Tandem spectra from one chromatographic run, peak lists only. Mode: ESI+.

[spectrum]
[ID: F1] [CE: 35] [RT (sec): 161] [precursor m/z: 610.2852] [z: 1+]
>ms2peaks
> (448.2136;100)
> (397.2748;81)
> (449.1978;21)
> (577.2180;20)
> (398.2900;19)
> (195.1197;16)
> (436.1956;13)
> (365.2485;12)
> (368.2524;9)
> (236.2179;8)
> (578.2899;6)
> (366.3358;4)

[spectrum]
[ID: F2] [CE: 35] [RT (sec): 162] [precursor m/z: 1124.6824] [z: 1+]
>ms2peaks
> (1066.5696;100)
> (1065.5652;44)
> (1106.5967;26)
> (1105.6370;12)
> (1067.5842;8)
> (995.5842;7)
> (1038.6638;6)
> (994.6265;4)

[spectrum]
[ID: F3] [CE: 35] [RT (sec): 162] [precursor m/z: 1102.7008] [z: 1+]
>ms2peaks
> (666.2827;100)
> (665.2036;70)
> (1084.6823;29)
> (1044.3281;29)
> (486.2419;25)
> (647.2778;24)
> (648.3919;21)
> (485.2972;19)
> (339.1474;9)
> (893.3291;8)
> (607.1282;7)
> (608.2603;7)
> (1083.9192;5)
> (971.4767;5)
> (504.1357;5)
> (892.3898;5)
> (1043.3035;5)
> (989.4580;4)
> (357.2426;4)

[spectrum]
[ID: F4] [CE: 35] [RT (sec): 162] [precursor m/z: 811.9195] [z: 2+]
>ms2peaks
> (680.4101;100)
> (736.7468;99)
> (737.4525;76)
> (1165.4247;27)
> (666.1772;23)
> (788.2652;17)
> (722.8085;16)
> (666.9332;16)
> (789.0015;16)
> (1166.4441;14)
> (681.3916;14)
> (1066.3811;13)
> (1222.5311;12)
> (723.6299;10)
> (1164.5435;10)
> (728.1485;9)
> (1223.3759;9)
> (793.7375;9)
> (1221.8196;8)
> (1065.4017;8)
> (995.3499;6)
> (1067.4259;5)
> (794.6096;4)
> (671.6602;4)

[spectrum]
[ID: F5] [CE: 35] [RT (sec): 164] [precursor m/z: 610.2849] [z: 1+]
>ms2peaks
> (448.1497;100)
> (397.2172;75)
> (449.2302;21)
> (398.2246;17)
> (577.2631;17)
> (195.1429;15)
> (436.0966;14)
> (365.1975;12)
> (368.1281;10)
> (578.2792;6)
> (236.1289;6)

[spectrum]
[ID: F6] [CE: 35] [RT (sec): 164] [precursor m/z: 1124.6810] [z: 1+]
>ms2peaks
> (1065.5797;100)
> (1066.5623;94)
> (1106.5536;26)
> (1105.5718;23)
> (994.5150;9)
> (995.5493;8)
> (1038.5996;6)
> (1037.5676;6)
> (1067.5222;5)

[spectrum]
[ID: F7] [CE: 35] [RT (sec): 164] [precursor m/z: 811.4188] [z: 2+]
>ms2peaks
> (736.6626;100)
> (680.5993;43)
> (679.9109;38)
> (737.4650;22)
> (666.1198;21)
> (1165.5060;19)
> (722.9864;15)
> (1164.4536;15)
> (788.4982;13)
> (1222.4434;10)
> (722.3698;8)
> (1221.4711;8)
> (1065.4341;8)
> (793.1376;7)
> (793.9814;6)
> (666.7957;5)
> (727.8574;5)
> (787.7853;4)
> (995.4897;4)
> (994.4106;4)
> (1223.6273;4)
> (1066.4204;4)

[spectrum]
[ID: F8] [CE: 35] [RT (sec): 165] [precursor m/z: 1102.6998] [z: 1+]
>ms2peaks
> (666.3561;100)
> (665.2474;77)
> (1084.4659;34)
> (1044.3816;29)
> (647.1472;26)
> (648.3466;24)
> (486.2002;24)
> (608.2064;15)
> (485.1896;13)
> (1083.3517;9)
> (835.4788;9)
> (1043.4165;9)
> (892.3309;8)
> (514.3685;7)
> (504.2208;7)
> (607.3120;6)
> (339.3074;6)
> (487.2544;6)
> (632.2103;5)
> (357.1954;5)
> (505.0930;5)
> (536.1637;5)
> (633.2759;4)
> (893.2357;4)
> (620.3135;4)

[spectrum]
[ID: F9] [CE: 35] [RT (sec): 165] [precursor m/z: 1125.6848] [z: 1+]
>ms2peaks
> (1067.6006;100)
> (1066.7856;76)
> (1107.5985;35)
> (1066.0350;20)
> (1106.5769;17)
> (996.6456;10)
> (995.6268;8)
> (1039.5853;7)
> (1068.6849;6)

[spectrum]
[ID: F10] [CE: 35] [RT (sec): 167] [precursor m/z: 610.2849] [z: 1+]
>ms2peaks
> (448.1977;100)
> (397.2276;74)
> (449.2584;21)
> (577.2087;19)
> (398.3432;19)
> (195.1064;15)
> (436.1590;12)
> (365.2100;10)
> (368.1676;9)
> (236.1434;8)
> (578.3207;6)
> (366.3204;4)

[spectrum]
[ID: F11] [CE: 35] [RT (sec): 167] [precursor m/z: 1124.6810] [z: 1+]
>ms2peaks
> (1066.5836;100)
> (1106.5730;25)
> (1065.5059;11)
> (995.5704;8)
> (1067.5330;8)
> (1038.5985;6)

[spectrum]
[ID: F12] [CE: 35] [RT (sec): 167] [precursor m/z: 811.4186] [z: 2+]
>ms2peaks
> (736.5831;100)
> (680.5281;39)
> (679.7844;35)
> (666.1376;23)
> (1164.4744;19)
> (1165.4810;15)
> (737.4006;14)
> (788.0681;14)
> (723.0942;11)
> (1221.5240;11)
> (1065.4293;10)
> (722.3656;9)
> (1222.4792;8)
> (793.1243;6)
> (727.7082;6)
> (1066.4722;6)
> (994.4590;5)

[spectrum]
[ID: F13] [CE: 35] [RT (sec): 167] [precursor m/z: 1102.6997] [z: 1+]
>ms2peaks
> (666.2217;100)
> (665.2684;72)
> (1084.4852;29)
> (648.3782;23)
> (647.2655;22)
> (1044.2125;21)
> (486.2374;19)
> (892.5736;11)
> (607.3724;11)
> (485.1721;10)
> (608.1741;10)
> (537.1820;8)
> (339.2106;7)
> (1074.6119;5)
> (835.3221;5)
> (536.1302;5)
> (599.3033;4)
> (893.3994;4)
> (875.2163;4)
> (745.2257;4)
> (392.3060;4)

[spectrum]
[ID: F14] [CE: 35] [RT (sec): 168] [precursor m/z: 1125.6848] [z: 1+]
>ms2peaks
> (1067.6184;100)
> (1107.6519;23)
> (1066.7545;21)
> (996.4983;7)
> (1107.0399;7)
> (1068.6213;6)
> (1039.6747;5)

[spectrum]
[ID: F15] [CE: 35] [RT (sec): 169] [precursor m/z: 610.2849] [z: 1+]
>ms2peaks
> (448.1569;100)
> (397.2211;85)
> (449.2480;25)
> (577.2692;20)
> (398.2778;19)
> (436.1212;15)
> (365.1644;15)
> (195.1745;13)
> (368.1437;9)
> (578.3964;9)
> (236.1484;8)
> (366.1849;4)
> (437.2231;4)

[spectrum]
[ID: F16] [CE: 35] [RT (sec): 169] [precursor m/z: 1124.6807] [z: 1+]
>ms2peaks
> (1066.5496;100)
> (1065.5640;39)
> (1106.5803;28)
> (1105.5767;9)
> (995.5690;8)
> (1067.6107;6)
> (1038.6812;5)
> (1096.6660;4)

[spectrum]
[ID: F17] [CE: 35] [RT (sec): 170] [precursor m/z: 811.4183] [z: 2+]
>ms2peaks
> (736.9793;100)
> (680.4257;73)
> (736.2148;46)
> (679.7484;40)
> (666.0817;33)
> (722.6464;28)
> (788.1251;26)
> (1165.4685;26)
> (1164.3888;20)
> (1222.5076;14)
> (1066.4463;11)
> (1065.4110;10)
> (1221.4983;9)
> (788.9555;9)
> (666.9402;9)
> (793.0050;9)
> (793.8251;9)
> (1166.4940;8)
> (727.6164;7)
> (994.3625;7)
> (723.5442;6)
> (308.2079;6)
> (995.3725;5)
> (1223.5085;4)

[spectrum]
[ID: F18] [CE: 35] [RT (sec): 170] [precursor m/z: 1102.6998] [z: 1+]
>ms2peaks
> (666.2318;100)
> (665.1480;72)
> (1084.5867;41)
> (1044.4823;29)
> (647.2474;28)
> (648.2654;22)
> (485.3515;16)
> (486.2908;15)
> (607.3210;12)
> (608.3915;12)
> (392.3566;8)
> (391.2949;7)
> (892.6360;7)
> (535.9445;7)
> (537.1822;7)
> (504.2797;7)
> (339.2766;6)
> (989.6040;6)
> (515.0775;5)
> (1043.5382;4)
> (632.1199;4)

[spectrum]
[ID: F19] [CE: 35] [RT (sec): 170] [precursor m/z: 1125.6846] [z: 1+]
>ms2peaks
> (1067.6241;100)
> (1066.7913;30)
> (1107.6091;29)
> (996.5441;8)
> (1039.7317;6)
> (1068.5149;6)
> (1097.5519;5)

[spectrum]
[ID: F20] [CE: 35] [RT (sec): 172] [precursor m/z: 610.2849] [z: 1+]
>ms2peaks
> (448.1977;100)
> (397.2734;79)
> (449.1896;23)
> (577.1993;17)
> (398.2785;17)
> (195.1382;15)
> (436.0977;13)
> (365.2769;12)
> (368.2557;9)
> (578.2608;7)
> (236.1638;7)
> (366.2817;4)

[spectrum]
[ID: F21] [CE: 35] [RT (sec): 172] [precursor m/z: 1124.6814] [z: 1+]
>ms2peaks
> (1065.5420;100)
> (1066.5627;96)
> (1106.5737;26)
> (1105.5862;22)
> (994.5596;9)
> (995.5470;9)
> (1038.5386;6)
> (1037.5674;5)
> (1067.6382;5)
> (863.3865;5)

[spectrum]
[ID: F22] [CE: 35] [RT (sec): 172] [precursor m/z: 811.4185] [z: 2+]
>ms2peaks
> (736.3373;100)
> (736.9700;98)
> (680.4933;70)
> (679.8182;55)
> (666.0807;42)
> (1164.4971;34)
> (722.6064;30)
> (788.1115;27)
> (1165.4783;20)
> (1221.5259;18)
> (1065.4048;15)
> (1222.5339;14)
> (727.6787;10)
> (793.1219;10)
> (994.4335;9)
> (1066.3894;7)
> (723.5918;7)
> (1166.5768;6)
> (794.0098;6)
> (788.9670;6)
> (308.2391;6)
> (681.4863;5)
> (666.9708;5)
> (728.5120;5)
> (995.3784;5)
> (671.3294;5)
> (657.2221;4)

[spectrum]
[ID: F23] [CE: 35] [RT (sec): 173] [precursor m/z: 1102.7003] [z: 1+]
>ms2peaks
> (666.3197;100)
> (665.2552;66)
> (1044.4313;41)
> (648.2670;38)
> (1084.6508;33)
> (486.2017;16)
> (647.1703;16)
> (485.3868;15)
> (487.1899;12)
> (1084.0278;10)
> (607.4594;10)
> (892.6342;9)
> (608.3375;9)
> (391.2861;8)
> (340.1140;7)
> (893.3508;6)
> (638.5113;5)
> (989.4941;5)
> (514.3016;5)
> (1043.6936;5)
> (339.0219;5)
> (536.3263;4)
> (633.3268;4)
> (835.5044;4)

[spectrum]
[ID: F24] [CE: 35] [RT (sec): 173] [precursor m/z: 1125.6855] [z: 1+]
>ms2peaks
> (1067.5774;100)
> (1066.6064;59)
> (1107.6448;25)
> (1106.7356;16)
> (996.5796;9)
> (995.7130;7)
> (1039.6138;6)
> (1068.5698;6)
> (1065.5070;5)
> (1097.6400;4)

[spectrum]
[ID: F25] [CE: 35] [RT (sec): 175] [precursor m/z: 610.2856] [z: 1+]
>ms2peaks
> (448.1344;100)
> (397.1583;75)
> (449.1564;26)
> (398.1896;20)
> (577.2159;19)
> (195.0943;17)
> (436.1637;14)
> (365.2034;14)
> (368.1304;11)
> (578.2975;8)
> (236.1628;7)
> (366.1995;5)

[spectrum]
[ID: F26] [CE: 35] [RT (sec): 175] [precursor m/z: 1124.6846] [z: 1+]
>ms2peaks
> (1066.6317;100)
> (1065.8311;31)
> (1106.6113;29)
> (995.5813;9)
> (1067.5771;8)
> (1038.6034;6)

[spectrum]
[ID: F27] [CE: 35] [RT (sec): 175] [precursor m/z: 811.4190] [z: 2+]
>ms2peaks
> (737.0303;100)
> (680.5178;65)
> (736.3997;42)
> (679.8914;32)
> (788.3624;28)
> (722.9401;26)
> (666.0532;24)
> (1165.5161;23)
> (1164.5590;19)
> (793.6241;13)
> (1222.4927;10)
> (1221.5740;9)
> (1066.5222;9)
> (666.8018;8)
> (681.4223;8)
> (1065.5159;7)
> (737.9366;7)
> (995.4673;6)
> (728.0714;6)
> (1223.5795;6)
> (308.1554;5)
> (794.5430;5)
> (1166.3373;5)

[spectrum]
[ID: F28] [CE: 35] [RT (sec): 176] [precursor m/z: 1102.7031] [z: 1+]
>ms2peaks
> (666.2366;100)
> (665.2511;67)
> (1084.4546;42)
> (486.2539;22)
> (1044.4589;20)
> (647.3149;18)
> (648.2770;17)
> (607.2245;10)
> (485.2933;9)
> (487.3835;8)
> (505.1972;8)
> (339.0603;7)
> (608.3464;7)
> (892.5750;6)
> (989.3156;6)
> (834.9202;5)
> (971.3430;5)
> (1043.8293;4)

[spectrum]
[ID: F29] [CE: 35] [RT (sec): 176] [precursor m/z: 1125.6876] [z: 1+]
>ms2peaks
> (1067.6188;100)
> (1067.0020;47)
> (1107.5048;36)
> (996.4116;12)
> (1068.6057;10)
> (1039.6892;7)
> (1097.4860;5)
> (1063.5614;4)

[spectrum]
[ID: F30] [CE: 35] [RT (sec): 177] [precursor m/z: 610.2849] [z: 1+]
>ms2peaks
> (448.1636;100)
> (397.2341;79)
> (449.3091;21)
> (577.2180;18)
> (398.2291;17)
> (195.1227;16)
> (436.1274;13)
> (365.2057;12)
> (368.2342;10)
> (236.2178;9)
> (578.2968;8)

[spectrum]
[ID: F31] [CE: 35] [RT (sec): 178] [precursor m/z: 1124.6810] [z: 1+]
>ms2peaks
> (1066.5563;100)
> (1065.5359;83)
> (1106.5656;25)
> (1105.5465;20)
> (994.4840;8)
> (995.4766;8)
> (1038.5842;5)
> (863.4270;5)
> (1067.6704;4)
> (1037.5366;4)

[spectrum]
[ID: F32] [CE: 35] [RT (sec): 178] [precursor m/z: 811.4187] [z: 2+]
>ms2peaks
> (736.6102;100)
> (680.0560;66)
> (666.1017;22)
> (737.4495;18)
> (1164.5724;17)
> (722.5911;17)
> (788.1878;16)
> (1165.5154;14)
> (680.8764;14)
> (793.0236;9)
> (1065.4421;9)
> (1221.4413;8)
> (1222.4866;8)
> (1066.4417;7)
> (793.8077;6)
> (727.6873;6)
> (667.0234;6)
> (1166.5144;5)
> (723.4055;5)
> (994.3828;4)

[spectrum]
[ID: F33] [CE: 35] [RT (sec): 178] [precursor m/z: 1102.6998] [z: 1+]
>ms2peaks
> (666.3066;100)
> (665.2204;58)
> (1084.5669;33)
> (1044.5220;23)
> (648.2128;21)
> (486.3254;20)
> (485.3342;19)
> (647.0876;13)
> (607.2778;12)
> (339.0584;9)
> (608.3168;9)
> (893.2838;7)
> (487.3333;6)
> (1043.7587;5)
> (971.2871;5)
> (892.0345;5)
> (504.1637;5)
> (713.3407;4)

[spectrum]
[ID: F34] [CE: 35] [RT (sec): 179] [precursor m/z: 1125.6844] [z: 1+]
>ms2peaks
> (1067.5621;100)
> (1066.6959;31)
> (1107.6270;28)
> (996.5388;9)
> (1039.6071;7)
> (1068.5824;6)
> (1106.8689;6)

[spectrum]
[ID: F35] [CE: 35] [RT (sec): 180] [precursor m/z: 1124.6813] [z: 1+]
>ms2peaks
> (1066.5918;100)
> (1065.7463;65)
> (1106.6140;31)
> (1105.6445;11)
> (995.5646;9)
> (1038.5955;7)
> (994.5320;6)
> (1067.6272;6)
> (864.4968;4)

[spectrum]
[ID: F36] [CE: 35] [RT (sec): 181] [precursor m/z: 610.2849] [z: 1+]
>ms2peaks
> (448.2371;100)
> (397.2202;79)
> (449.1716;22)
> (398.2228;19)
> (577.2257;17)
> (195.0965;16)
> (365.2435;12)
> (436.1806;12)
> (368.2018;9)
> (236.1865;7)
> (578.3312;7)
> (366.2750;5)

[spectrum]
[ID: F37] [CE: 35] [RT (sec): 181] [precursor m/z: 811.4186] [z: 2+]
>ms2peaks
> (736.5445;100)
> (680.0386;76)
> (666.0405;23)
> (1164.4432;21)
> (722.6450;18)
> (788.0739;17)
> (1165.4769;13)
> (737.4337;13)
> (681.0035;12)
> (1221.4624;11)
> (1065.3997;10)
> (1222.4490;8)
> (793.0939;8)
> (1066.4326;6)
> (727.6164;6)
> (666.8557;5)
> (994.3560;5)
> (793.9718;4)
> (1166.4397;4)

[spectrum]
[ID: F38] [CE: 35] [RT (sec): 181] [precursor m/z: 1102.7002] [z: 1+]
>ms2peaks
> (666.3088;100)
> (665.2006;79)
> (1084.6130;42)
> (648.3555;32)
> (647.4875;25)
> (486.2807;23)
> (1044.4819;21)
> (485.3909;20)
> (608.3605;13)
> (892.2988;12)
> (893.3811;12)
> (607.3363;11)
> (1043.8473;9)
> (487.1675;9)
> (504.3167;8)
> (971.5856;7)
> (1083.8057;7)
> (339.2615;6)
> (515.2823;6)
> (340.1673;6)
> (514.3110;6)
> (599.4100;6)
> (536.1950;5)
> (989.5696;4)

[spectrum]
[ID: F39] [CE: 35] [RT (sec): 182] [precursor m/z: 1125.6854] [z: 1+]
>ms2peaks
> (1067.6272;100)
> (1066.7747;41)
> (1107.6528;28)
> (996.5839;9)
> (1106.7634;8)
> (1068.6051;7)
> (1039.6665;5)

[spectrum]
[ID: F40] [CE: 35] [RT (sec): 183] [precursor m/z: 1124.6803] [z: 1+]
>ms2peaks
> (1066.5273;100)
> (1065.5387;61)
> (1106.5737;25)
> (1105.5591;15)
> (995.5088;8)
> (1067.5432;7)
> (994.4868;7)
> (1038.6371;5)

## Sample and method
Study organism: Spinacia oleracea
Instrument: LTQ-FT (Thermo Fisher Scientific)
This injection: treatment: UV cut film; organism: Spinacia oleracea; cultivar: Wasesaradaakari; tissue: leaf
